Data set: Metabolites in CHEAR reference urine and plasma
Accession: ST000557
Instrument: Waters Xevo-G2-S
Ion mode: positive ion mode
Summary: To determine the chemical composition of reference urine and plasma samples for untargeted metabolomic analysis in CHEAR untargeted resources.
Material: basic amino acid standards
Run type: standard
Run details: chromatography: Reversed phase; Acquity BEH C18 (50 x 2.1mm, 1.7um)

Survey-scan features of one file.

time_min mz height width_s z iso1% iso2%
7.62 261.131 5.4e2 12 - - -
7.64 388.393 1.2e3 12 - - -
7.64 540.006 6.7e2 10 - - -
7.65 635.403 1.6e3 4 - - -
7.65 197.108 1.5e3 28 - - -
7.65 269.918 1.1e3 17 - - -
7.65 111.518 9.7e2 10 - - -
7.65 201.110 9.7e2 27 - - -
7.65 512.997 8.0e2 8 - - -
7.65 112.520 7.1e2 18 - - -
7.65 225.923 6.2e2 11 - - -
7.65 103.948 4.1e2 8 - - -
7.67 444.309 1.6e3 6 - - -
7.67 111.526 1.1e3 9 - - -
7.67 511.987 1.1e3 5 - - -
7.67 286.915 1.0e3 10 - - -
7.67 268.066 9.6e2 7 - - -
7.67 172.086 8.5e2 12 - - -
7.67 256.029 7.9e2 15 - - -
7.67 813.710 7.3e2 6 - - -
7.67 236.074 6.5e2 5 - - -
7.69 143.997 1.3e3 20 - - -
7.69 195.125 1.2e3 6 - - -
7.69 158.099 9.2e2 9 - - -
7.69 141.962 7.4e2 17 - - -
7.69 184.003 4.5e2 8 - - -
7.70 186.987 1.5e3 10 - - -
7.70 400.294 1.5e3 7 - - -
7.70 229.139 1.2e3 19 - - -
7.70 429.268 1.2e3 5 - - -
7.70 250.175 1.1e3 18 - - -
7.70 270.999 1.0e3 9 - - -
7.70 268.061 9.2e2 20 - - -
7.70 171.108 7.7e2 7 - - -
7.70 193.038 6.1e2 7 - - -
7.70 140.962 4.8e2 10 - - -
7.70 537.536 4.1e2 6 - - -
7.72 428.316 1.1e3 8 - - -
7.72 394.332 1.0e3 10 - - -
7.72 519.076 8.1e2 9 - - -
7.72 543.033 5.6e2 10 - - -
7.72 429.335 4.6e2 6 - - -
7.74 259.154 1.4e3 8 - - -
7.74 111.004 1.3e3 11 - - -
7.74 132.537 1.2e3 10 - - -
7.74 228.197 1.1e3 14 - - -
7.74 195.523 1.0e3 15 - - -
7.74 171.101 8.4e2 10 - - -
7.74 542.022 7.9e2 7 - - -
7.74 270.987 7.6e2 20 - - -
7.74 139.964 6.1e2 8 - - -
7.74 130.161 5.4e2 37 - - -
7.74 132.031 5.4e2 6 - - -
7.74 133.031 4.7e2 8 - - -
7.76 339.341 1.7e3 8 - - -
7.76 310.306 1.7e3 10 - - -
7.76 378.324 1.5e3 7 - - -
7.76 509.501 1.4e3 7 - - -
7.76 173.081 1.2e3 11 - - -
7.76 439.086 1.2e3 10 - - -
7.76 813.666 1.0e3 8 - - -
7.76 143.981 9.4e2 17 - - -
7.76 192.056 6.4e2 7 - - -
7.76 132.523 6.3e2 10 - - -
7.76 132.036 6.2e2 8 - - -
7.76 368.423 5.6e2 8 - - -
7.78 279.069 1.7e3 9 - - -
7.78 112.011 1.6e3 13 - - -
7.78 173.076 1.4e3 18 - - -
7.78 258.014 1.0e3 20 - - -
7.78 178.132 9.5e2 6 - - -
7.79 452.347 1.0e3 13 - - -
7.79 124.088 9.4e2 21 - - -
7.79 197.114 5.2e2 11 - - -
7.81 132.531 1.6e3 26 - - -
7.81 217.104 1.4e3 14 - - -
7.81 174.949 1.1e3 4 - - -
7.81 186.976 8.8e2 19 - - -
7.81 575.097 8.0e2 9 - - -
7.81 280.081 7.7e2 13 - - -
7.81 92.038 6.5e2 39 - - -
7.83 378.307 1.5e3 14 - - -
7.83 578.268 1.5e3 9 - - -
7.83 452.311 6.3e2 7 - - -
7.83 149.086 6.3e2 8 - - -
7.84 158.096 1.0e3 10 - - -
7.84 813.718 8.6e2 5 - - -
7.84 494.821 7.6e2 10 - - -
7.84 421.235 6.1e2 10 - - -
7.84 558.249 5.7e2 9 - - -
7.86 523.048 1.2e3 7 - - -
7.86 766.527 1.1e3 4 - - -
7.88 128.063 1.6e3 12 - - -
7.88 176.958 1.3e3 9 - - -
7.88 268.064 1.2e3 11 - - -
7.88 154.053 1.1e3 10 - - -
7.88 108.070 1.0e3 20 - - -
7.88 269.931 9.4e2 7 - - -
7.88 509.514 9.0e2 6 - - -
7.88 271.956 8.3e2 10 - - -
